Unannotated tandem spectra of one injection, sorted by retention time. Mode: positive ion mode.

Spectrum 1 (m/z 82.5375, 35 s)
{"mzs": [45.0223,45.0303,55.9354,58.9983,69.0266,71.0290,77.0083,78.0110,80.0340,81.0316], "intensities": [25,10,16,45,11,15,100,7,30,16]}

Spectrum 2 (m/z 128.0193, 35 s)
{"mzs": [55.9356,82.0132,86.9931,100.0233,105.0037,118.0349,119.0387,123.0135,124.0138,125.0097], "intensities": [7,5,6,11,11,31,5,100,11,10]}

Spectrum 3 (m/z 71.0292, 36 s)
{"mzs": [49.9859,53.9974,58.9981,59.3097,59.5246,61.6799,62.0243,68.4901,68.5264,68.9927,71.0304], "intensities": [6,4,98,3,22,6,9,9,100,8,61]}

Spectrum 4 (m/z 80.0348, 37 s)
{"mzs": [58.9978,69.0277,71.0284,77.0086], "intensities": [39,7,14,100]}

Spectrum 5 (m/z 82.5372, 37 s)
{"mzs": [45.0227,55.9364,58.9977,59.9988,67.9963,71.0283,76.0044,76.0242,76.1004,76.9829,77.0082,77.9924,78.0094,79.0063,80.0358], "intensities": [23,7,58,33,9,17,8,10,7,20,100,9,18,22,9]}

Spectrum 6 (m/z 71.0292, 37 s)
{"mzs": [49.9869,55.0414,55.6121,57.5486,58.9983,60.0550,62.0236,65.5953,67.9982,68.5260,68.9936,69.0136,71.0306], "intensities": [9,5,7,4,75,4,8,6,3,100,4,4,45]}

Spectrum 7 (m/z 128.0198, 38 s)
{"mzs": [100.0239,105.0032,118.0348,119.0353,123.0137,124.0150,125.0122,128.0192], "intensities": [4,12,31,4,100,11,6,4]}

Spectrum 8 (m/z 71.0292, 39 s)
{"mzs": [49.9888,57.5252,58.9977,59.5224,59.9977,61.9453,62.0246,66.8784,67.9985,68.5265,69.4983,71.0292], "intensities": [6,5,82,13,4,6,4,4,12,100,5,41]}

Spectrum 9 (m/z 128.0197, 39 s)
{"mzs": [100.0238,105.0036,118.0350,123.0136,124.0150,125.0110], "intensities": [4,12,28,100,9,9]}

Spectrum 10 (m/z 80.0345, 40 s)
{"mzs": [58.9982,67.9979,77.0067,78.0042,80.0342], "intensities": [54,30,35,28,100]}

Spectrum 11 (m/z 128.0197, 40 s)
{"mzs": [105.0034,118.0351,119.0363,120.0329,123.0133,124.0144,125.0105,128.0185], "intensities": [11,38,4,3,100,11,8,3]}

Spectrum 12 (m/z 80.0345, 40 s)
{"mzs": [45.3750,58.9970,77.0085], "intensities": [32,44,100]}

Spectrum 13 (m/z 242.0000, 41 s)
{"mzs": [134.9990,153.0094,154.0099,155.0079,162.9938,163.9951,164.9906,181.0040,190.9890,191.9895,192.9868,200.9734,218.9837,219.9850,220.9818], "intensities": [5,20,3,3,54,11,11,6,17,4,5,4,100,25,20]}

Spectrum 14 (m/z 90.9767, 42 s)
{"mzs": [45.0457,58.9968,60.9946,77.0083,78.0055,86.8900], "intensities": [40,22,19,100,14,24]}

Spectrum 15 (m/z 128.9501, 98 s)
{"mzs": [53.9395,55.0168,55.9343,67.0208,70.0666,78.9970,82.0673,84.0434,84.9612,88.0782,97.0078,108.9579,113.1075,118.0317,123.0201,123.9453,125.0004,125.9587], "intensities": [11,14,34,16,13,10,32,11,8,9,100,19,8,8,14,17,15,22]}

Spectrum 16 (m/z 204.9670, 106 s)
{"mzs": [85.8752,89.9422,100.0234,101.0192,107.9564,108.9577,112.0547,125.9673,127.0389,128.0439,151.0443,156.1728,166.9463,169.0382,169.0495,174.0864,174.9938,199.0064], "intensities": [8,14,9,13,7,19,8,10,100,13,9,9,11,14,10,11,9,9]}

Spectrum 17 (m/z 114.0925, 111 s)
{"mzs": [55.9328,56.9654,63.9291,68.9958,72.9370,81.9538,82.0299,88.9506,90.9475,95.0661,97.0644,98.0063,99.0092,106.9650,107.0111,108.9588,110.9661,114.0924], "intensities": [18,17,7,6,50,5,16,5,16,18,7,9,15,5,9,100,7,85]}

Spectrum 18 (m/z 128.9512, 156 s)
{"mzs": [55.9337,57.0597,68.9504,68.9970,88.0775,97.0068,99.0130,100.0261,104.9670,108.9567,123.9436,123.9508,124.0192,124.9989,125.9458,125.9611,126.9688,128.9495], "intensities": [57,8,30,8,43,100,13,27,18,11,11,26,14,11,10,16,24,11]}

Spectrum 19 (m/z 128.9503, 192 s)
{"mzs": [45.0338,50.0413,55.9349,56.0466,56.9637,70.0669,71.9280,82.0667,88.9097,96.0402,97.0074,98.0582,100.0755,108.9597,118.9421,123.9435,125.9610,127.0403], "intensities": [14,5,52,6,6,16,6,20,16,5,100,5,6,19,6,9,8,25]}

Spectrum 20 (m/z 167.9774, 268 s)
{"mzs": [84.9601,97.0079,98.9529,102.9698,115.0568,116.9651,118.9623,120.9803,123.0076,124.9998,131.9517,134.9753,138.9913,139.9807,144.9574,146.9562,156.0341,161.9962], "intensities": [8,11,10,17,10,100,17,20,9,10,14,14,38,16,8,9,14,13]}

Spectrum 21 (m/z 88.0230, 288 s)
{"mzs": [53.9390,55.0173,55.9345,72.9370,81.9329,86.0589], "intensities": [43,40,100,21,55,36]}

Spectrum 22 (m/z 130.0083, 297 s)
{"mzs": [53.0369,55.9344,68.9988,72.0822,78.9958,82.0689,84.0208,84.0445,85.9656,88.0740,97.0076,108.9594,110.0625,115.9654,116.0283,125.9626,126.9718,128.0423], "intensities": [6,14,12,5,12,19,5,7,12,14,100,28,21,7,9,7,13,5]}

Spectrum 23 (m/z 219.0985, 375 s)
{"mzs": [55.0541,80.9455,107.0844,108.9618,112.9905,115.0406,146.9648,146.9740,153.9403,161.1033,166.9865,168.0254,193.1980,194.9441,194.9862,212.9539,212.9603,217.1008], "intensities": [58,38,35,100,33,48,60,62,83,88,70,42,60,68,57,78,65,43]}

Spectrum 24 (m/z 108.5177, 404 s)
{"mzs": [55.9361,61.0290,68.9515,71.9263,71.9409,72.9372,87.0041,90.9482,96.0099,97.0278,97.9533,99.0127,99.9517,99.9588,105.0082,105.0150,106.0157,106.9613], "intensities": [14,10,11,11,9,21,100,36,62,14,20,13,22,14,16,34,12,24]}

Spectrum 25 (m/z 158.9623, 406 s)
{"mzs": [55.9347,78.9951,88.0752,89.9428,90.9465,97.0077,106.9989,108.9609,118.0387,123.9484,125.0020,125.9617,126.9696,128.9496,131.1170,137.9873,146.9619,153.9539], "intensities": [30,9,8,10,9,100,8,30,13,10,28,35,13,9,23,8,11,16]}

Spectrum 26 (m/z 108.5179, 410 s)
{"mzs": [53.9342,53.9398,55.9364,60.9016,67.0408,72.9327,73.9371,85.0059,86.0048,87.0041,90.9479,91.0490,96.0091,97.9981,99.9478,105.0158,106.0154,106.9661], "intensities": [7,4,3,3,3,7,3,4,5,100,16,3,22,3,5,3,5,6]}

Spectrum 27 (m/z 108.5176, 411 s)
{"mzs": [55.9325,70.9398,72.9370,78.0001,79.0515,81.9383,84.0032,86.0058,87.0050,88.9563,90.9466,92.0371,93.9551,96.0094,97.0066,97.9885,99.9477,106.0152], "intensities": [14,6,43,14,7,7,8,12,100,14,12,7,6,67,16,7,8,13]}

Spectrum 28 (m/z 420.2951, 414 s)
{"mzs": [100.1114,100.1182,101.0495,111.0814,137.1044,144.1066,185.1070,236.1495,237.1543,252.9770,259.1972,269.9228,270.0419,277.1287,298.0363,300.0807,337.1454,420.2999], "intensities": [16,15,7,9,10,19,13,32,11,8,17,12,7,7,8,7,10,100]}

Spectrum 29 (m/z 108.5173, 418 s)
{"mzs": [53.0384,53.9225,67.0510,68.9927,72.9360,81.9373,82.0639,87.0043,88.9528,90.9069,90.9468,95.9408,96.0089,97.0077,97.0995,105.0196,105.9780], "intensities": [29,9,6,7,20,16,19,100,10,14,28,7,28,28,20,24,9]}

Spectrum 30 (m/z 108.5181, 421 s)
{"mzs": [55.0389,55.9341,57.9243,70.9418,72.9362,86.0053,87.0058,90.9410,90.9481,92.0459,95.0143,96.0088,97.0100,99.9373,99.9471,103.9957,106.0150,106.9661], "intensities": [15,19,15,7,14,38,100,9,33,18,18,34,16,7,6,13,16,17]}

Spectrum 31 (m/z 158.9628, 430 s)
{"mzs": [53.9831,55.9351,74.9308,78.9979,88.9525,97.0070,106.9921,108.9588,113.0073,123.9479,125.0037,126.9702,128.9488,130.9623,131.1216,141.9569,143.0135,153.9539], "intensities": [9,22,16,9,9,100,16,42,10,10,38,11,10,10,22,17,13,23]}

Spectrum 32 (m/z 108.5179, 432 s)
{"mzs": [55.9344,57.9346,67.9345,72.9370,81.9369,84.0148,86.0074,87.0043,88.0202,90.9067,90.9488,95.9545,96.0080,97.0079,98.9604,99.9484,101.9499,105.0016], "intensities": [27,9,11,14,19,17,8,100,10,25,16,18,33,9,9,34,18,12]}

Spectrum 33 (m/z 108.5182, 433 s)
{"mzs": [53.9210,54.9364,55.9350,56.9656,57.9343,71.9301,77.9979,87.0040,88.0049,90.9470,96.0105,97.0068,97.9323,99.9485,101.9498,103.0157,106.0150,106.9615], "intensities": [10,6,9,8,8,7,5,100,4,41,36,8,4,25,9,5,11,6]}

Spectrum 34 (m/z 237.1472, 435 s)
{"mzs": [85.0280,91.0538,95.0161,107.0878,109.0639,113.0266,117.0700,118.0695,121.0659,135.0797,149.1346,159.1154,168.9315,181.0845,195.0316,213.9218,219.1403,237.1460], "intensities": [66,78,82,59,44,38,39,40,56,49,37,63,50,63,37,39,42,100]}

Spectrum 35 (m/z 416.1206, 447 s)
{"mzs": [62.0595,117.0536,143.0347,167.0344,193.0466,195.0260,195.0340,209.0444,211.0239,219.0272,223.0673,237.0439,237.0564,239.0239,253.0363,267.0482,295.0508,337.0678], "intensities": [34,100,20,64,34,41,43,44,64,30,19,41,22,64,61,19,21,21]}

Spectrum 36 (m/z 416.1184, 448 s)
{"mzs": [117.0550,137.0249,141.0530,149.9044,167.0345,189.9410,193.0515,195.0278,209.0465,211.0229,219.0311,237.0374,239.0195,239.0366,253.0335,263.0232,337.0589,337.0831], "intensities": [73,14,14,14,52,14,34,41,36,71,15,38,55,16,100,14,20,25]}

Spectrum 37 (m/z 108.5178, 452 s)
{"mzs": [53.9339,57.9339,87.0036,87.0864,88.0212,90.9483,94.0114,94.1174,95.0110,96.0097,97.0107,99.9480,106.0139,106.0490], "intensities": [5,24,100,12,6,21,14,6,6,30,27,13,9,6]}

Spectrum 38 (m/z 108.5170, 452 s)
{"mzs": [55.0158,55.9301,55.9366,56.9649,57.9336,72.9371,82.9451,85.9371,87.0043,90.9454,96.0094,97.0097,99.9475,99.9545,99.9672,105.0183,106.0167,106.9618], "intensities": [5,14,27,7,7,34,8,7,100,27,46,47,31,16,7,13,7,7]}

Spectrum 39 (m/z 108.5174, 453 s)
{"mzs": [54.9366,55.9333,55.9370,57.9353,74.9343,84.0177,87.0040,88.9525,90.9485,92.0587,96.0093,96.0712,97.0101,97.9892,99.9514,102.9553,106.0149,106.9659], "intensities": [14,36,50,18,17,32,100,15,40,12,81,19,50,22,42,13,27,14]}

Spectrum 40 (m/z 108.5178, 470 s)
{"mzs": [53.0399,56.9644,57.9344,71.9396,72.9368,86.0053,87.0046,87.9320,90.9470,92.9541,96.0100,97.0090,99.9509,105.0168,106.0137,106.9638], "intensities": [4,7,8,4,4,3,100,3,16,5,30,19,11,4,9,10]}

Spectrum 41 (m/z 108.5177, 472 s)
{"mzs": [55.9340,72.9380,74.9757,75.9465,87.0039,87.0648,88.0060,88.9547,90.9487,96.0082,97.0091,97.0282,98.0141,99.9483,101.9479,106.0130,106.0247,106.9679], "intensities": [7,22,5,5,100,5,11,12,18,16,27,5,5,26,6,17,12,7]}

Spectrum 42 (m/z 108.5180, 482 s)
{"mzs": [53.0386,54.9361,55.9389,72.9384,74.9389,87.0048,87.1058,88.0033,89.9483,90.9476,93.9561,95.9540,96.0098,97.0108,97.9328,105.0035,106.0164,106.9629], "intensities": [5,7,9,11,6,100,4,4,5,29,7,5,50,33,9,6,32,12]}

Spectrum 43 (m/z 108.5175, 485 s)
{"mzs": [55.9350,57.9360,71.9290,72.9374,75.9964,84.0037,87.0043,88.0004,88.9528,90.9472,92.0561,93.9546,96.0082,97.0091,98.9617,99.9474,101.9539,106.0144], "intensities": [33,8,9,28,7,12,100,8,8,75,8,18,39,91,14,21,15,22]}

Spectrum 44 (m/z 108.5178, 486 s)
{"mzs": [55.9331,72.9379,74.0025,74.9983,82.9374,86.0077,87.0046,88.0056,90.9469,92.9487,92.9868,95.0114,96.0094,97.0100,99.9481,106.0159,106.9602], "intensities": [24,7,7,13,8,25,100,8,60,9,6,9,64,58,18,27,13]}

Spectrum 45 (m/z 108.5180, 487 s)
{"mzs": [56.9637,57.9374,71.9523,72.9376,72.9440,87.0047,90.9484,91.0530,91.9363,92.8652,92.9840,95.0117,96.0093,97.0102,99.9480,106.0170,106.0631,106.9611], "intensities": [14,14,11,24,28,100,33,16,11,11,19,13,19,90,39,28,11,22]}

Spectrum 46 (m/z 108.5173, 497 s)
{"mzs": [67.0553,72.9368,73.9449,74.9975,85.9893,87.0047,90.9474,95.0093,96.0094,97.0094,99.9485,100.9418,104.0150,106.0147,106.0795], "intensities": [4,9,8,6,4,100,24,9,34,32,11,4,3,8,3]}

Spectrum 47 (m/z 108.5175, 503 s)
{"mzs": [55.9345,57.9359,72.9366,78.0002,86.0049,87.0046,87.0330,89.9516,90.9466,92.0205,95.0150,96.0101,97.0094,99.0084,99.9470,99.9669,105.0156,106.0148], "intensities": [12,11,14,7,10,100,9,15,36,14,14,56,37,7,44,14,7,23]}

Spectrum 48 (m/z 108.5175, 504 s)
{"mzs": [55.9350,56.9639,72.9370,81.9364,84.9477,85.9422,87.0043,88.0070,90.9463,95.0097,96.0090,97.0085,97.9347,99.9498,105.0011,106.0149,106.9628], "intensities": [30,53,15,16,13,9,98,13,90,10,100,90,9,31,21,10,28]}

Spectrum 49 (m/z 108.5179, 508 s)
{"mzs": [56.9643,72.9363,77.9989,81.9363,86.0056,87.0039,88.0056,88.9510,90.9477,93.9551,94.0121,96.0100,97.0105,97.9366,99.9488,105.0028,106.0150,106.9669], "intensities": [9,13,16,11,16,100,13,8,12,9,8,29,24,9,18,9,40,15]}

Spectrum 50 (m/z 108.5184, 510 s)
{"mzs": [52.0030,55.9339,56.9332,56.9645,57.9369,86.0070,87.0046,88.9542,90.9464,91.0550,93.9602,96.0090,97.0101,99.0047,99.9468,105.0008,106.0145,106.9528], "intensities": [15,24,10,30,8,9,100,15,57,10,18,44,63,9,22,9,20,10]}

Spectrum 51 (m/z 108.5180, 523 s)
{"mzs": [57.9346,71.9409,72.9360,73.9295,86.9752,87.0036,88.0045,89.9500,90.9478,91.0543,93.0559,94.9780,96.0098,97.0101,97.9062,99.9501,104.0183,106.0157], "intensities": [16,6,23,10,8,100,31,9,24,6,6,9,68,38,6,12,14,28]}

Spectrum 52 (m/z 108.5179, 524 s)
{"mzs": [56.9634,57.9340,72.9356,87.0039,88.0094,89.9495,90.9485,91.0528,91.9526,96.0094,97.0089,98.0139,99.9495,100.9452,104.0197,105.0134,106.0140,106.9620], "intensities": [13,8,31,100,9,16,17,7,16,55,52,7,20,8,11,7,41,16]}

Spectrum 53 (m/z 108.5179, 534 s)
{"mzs": [55.9342,67.9331,72.9396,81.9364,86.9365,87.0039,87.0449,88.0032,88.1103,90.9468,93.0576,96.0097,97.0086,97.9892,99.0131,99.9473,101.9491,106.0155], "intensities": [16,6,21,11,5,100,13,15,16,16,6,40,33,9,6,19,6,21]}

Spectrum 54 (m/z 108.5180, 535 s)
{"mzs": [55.9338,57.9336,68.0484,74.9354,80.0480,86.0069,87.0043,90.9476,93.9545,96.0098,97.0100,98.9436,99.9480,100.9423,104.0667,105.0071,106.0155,106.9627], "intensities": [12,16,7,8,7,11,100,35,7,37,60,11,11,9,11,26,33,9]}

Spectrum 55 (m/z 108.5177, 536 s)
{"mzs": [53.0394,55.9341,56.9660,57.9350,68.9940,72.9366,84.9437,87.0044,89.9485,90.9464,93.0586,93.9545,96.0090,97.0092,99.9474,101.9482,103.0196,106.0152], "intensities": [21,12,8,23,8,23,8,100,10,23,13,10,62,43,29,9,7,41]}

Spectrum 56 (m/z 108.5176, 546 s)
{"mzs": [57.9342,72.9330,86.0052,86.9954,87.0057,88.0044,88.9534,90.9472,95.0207,95.9421,96.0095,97.0095,97.0311,97.9307,99.9488,101.9453,106.0151,106.9630], "intensities": [21,39,21,32,100,21,21,43,18,19,77,84,52,27,48,17,62,28]}

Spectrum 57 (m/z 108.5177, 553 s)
{"mzs": [55.9341,55.9463,57.9340,60.0428,72.9367,84.0034,87.0036,88.0039,90.9486,93.0548,94.0113,96.0104,97.0095,99.9469,101.9491,105.0170,106.0146,106.9605], "intensities": [23,10,18,20,21,13,100,16,69,12,13,55,70,34,41,14,36,14]}

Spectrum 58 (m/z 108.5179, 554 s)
{"mzs": [55.9361,57.9342,68.9938,72.9336,74.9360,79.0514,81.9375,86.0054,87.0044,90.9475,93.0582,96.0092,97.0101,99.9476,105.0144,106.0089,106.0173,106.9686], "intensities": [5,11,22,7,6,6,7,5,100,17,7,36,51,12,7,7,16,12]}

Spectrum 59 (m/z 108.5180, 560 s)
{"mzs": [55.9360,57.9343,72.9372,73.9301,82.0542,86.0080,87.0040,87.1107,88.0039,90.0881,90.9471,95.0128,96.0095,97.0099,99.9483,101.9457,102.9581,106.0148], "intensities": [33,24,13,13,20,21,100,20,23,12,37,9,52,33,18,9,10,64]}

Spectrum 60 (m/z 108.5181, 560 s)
{"mzs": [51.9404,55.9348,56.9619,57.9356,74.9951,81.9363,84.0053,87.0043,88.0064,90.9473,93.9553,96.0088,97.0088,99.0129,99.9447,101.9538,106.0151,106.9623], "intensities": [11,9,21,20,9,9,25,100,10,57,12,51,72,12,21,24,49,24]}

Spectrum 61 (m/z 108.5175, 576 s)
{"mzs": [55.9354,56.9660,57.9347,72.9368,77.9980,87.0044,88.0043,90.9463,91.0513,92.0500,96.0095,96.9938,97.0084,98.9581,99.9485,106.0137,106.0299,106.9607], "intensities": [32,8,7,8,8,100,10,52,6,6,45,9,59,7,54,24,16,12]}

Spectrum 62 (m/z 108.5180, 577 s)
{"mzs": [57.9360,59.9297,72.9354,77.9983,83.9403,87.0042,88.0014,88.0230,90.9476,92.0464,92.9223,93.9551,95.9991,96.0099,97.0105,97.0262,99.9485,106.0147], "intensities": [8,9,12,22,13,100,8,9,40,16,17,8,10,41,72,19,19,52]}

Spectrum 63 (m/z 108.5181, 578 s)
{"mzs": [54.9375,56.9646,57.9333,72.9366,86.0069,87.0037,90.9468,91.0542,93.9569,94.0404,96.0096,97.0095,98.1049,99.9469,101.9506,102.9562,103.9515,106.0144], "intensities": [11,7,12,20,7,100,56,5,8,7,42,69,7,18,18,8,7,37]}

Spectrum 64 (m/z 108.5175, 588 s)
{"mzs": [45.0330,55.9352,57.9363,65.0400,72.9202,72.9372,81.9388,87.0045,90.9478,93.0070,96.0091,97.0296,99.9490,105.0014,106.0130,106.0198,106.9610], "intensities": [20,11,19,13,11,18,11,100,79,10,60,9,40,9,40,10,15]}

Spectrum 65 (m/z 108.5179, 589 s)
{"mzs": [55.9340,56.9650,57.9354,72.9371,81.9403,85.0069,87.0039,90.9486,93.9582,96.0108,97.0094,98.0134,99.0123,99.9475,99.9531,102.9585,105.0181,106.0148], "intensities": [11,12,18,19,26,13,100,30,11,27,84,13,14,15,15,25,12,40]}

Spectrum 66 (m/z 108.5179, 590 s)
{"mzs": [53.9368,55.9340,72.9361,73.9204,77.9927,86.0053,87.0055,88.0044,90.9478,96.0103,97.0096,98.9595,99.0102,99.9505,101.9474,103.0189,106.0155], "intensities": [8,10,17,7,18,19,73,10,32,51,100,12,8,13,13,8,35]}

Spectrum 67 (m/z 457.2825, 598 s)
{"mzs": [60.0440,81.0726,101.0586,101.0741,112.0470,171.1223,190.0108,194.1594,199.1170,235.1665,279.2205,290.1224,293.1993,296.1368,299.8548,342.2816,391.1831,457.2816], "intensities": [8,10,6,8,6,7,8,6,8,7,7,7,6,6,6,6,6,100]}

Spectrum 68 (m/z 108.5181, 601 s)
{"mzs": [55.9360,55.9792,57.9337,60.9857,72.9364,74.9987,80.0484,84.9471,86.0057,87.0033,88.0055,90.9034,90.9467,96.0087,97.0105,98.9597,106.0019,106.0158], "intensities": [18,9,14,10,9,17,17,10,14,84,18,9,32,41,100,10,11,21]}

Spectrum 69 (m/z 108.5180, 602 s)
{"mzs": [55.9347,57.9267,57.9359,72.9361,74.9396,86.0055,87.0046,88.0043,88.9534,90.9507,91.0523,96.0123,96.0246,97.0099,99.9443,99.9498,102.9594,106.0146], "intensities": [10,8,10,7,10,13,100,8,12,9,7,38,6,49,12,17,8,32]}

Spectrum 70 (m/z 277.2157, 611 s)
{"mzs": [67.0547,79.0539,81.0689,91.0542,93.0698,95.0855,107.0853,117.0690,119.0836,121.1004,121.1066,135.1176,135.1256,147.1171,149.1319,157.1036,163.1482,164.1624], "intensities": [36,53,70,62,86,91,93,38,56,100,77,42,38,62,66,38,70,39]}

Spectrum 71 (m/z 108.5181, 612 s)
{"mzs": [52.0194,57.9361,67.0557,87.0047,88.0053,90.9512,91.0559,91.9476,94.0124,96.0095,97.0090,97.0283,98.0107,106.0147,106.9617], "intensities": [26,51,28,100,19,25,9,9,12,28,96,15,12,17,9]}

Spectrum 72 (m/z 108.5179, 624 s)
{"mzs": [55.9809,57.9099,57.9373,57.9489,74.9970,83.0589,84.9453,87.0044,88.9505,89.9499,90.9479,92.9483,94.0102,96.0093,97.0092,98.0122,105.0176,106.0139], "intensities": [14,18,57,18,28,14,17,100,17,25,26,15,37,39,98,37,16,25]}

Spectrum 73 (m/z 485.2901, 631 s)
{"mzs": [57.0697,93.0705,143.0852,175.0275,183.0534,185.0749,215.1492,217.0550,223.1478,284.1838,311.2392,311.2562,311.2602,325.1594,349.7984,389.7155,413.4785,485.2905], "intensities": [3,3,2,3,3,3,4,3,3,2,2,3,3,3,2,5,4,100]}

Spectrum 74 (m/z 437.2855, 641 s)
{"mzs": [85.0280,89.0607,97.0675,100.1157,109.1015,121.1002,133.0899,155.0682,161.0664,199.1531,239.1472,250.1129,254.2589,323.2652,337.2850,337.3181,377.3481,437.2915], "intensities": [5,5,7,5,5,6,7,11,6,6,7,6,5,8,6,7,6,100]}

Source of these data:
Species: Dictyotales
MS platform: UHPLC-ESI-MS qTof
Preparation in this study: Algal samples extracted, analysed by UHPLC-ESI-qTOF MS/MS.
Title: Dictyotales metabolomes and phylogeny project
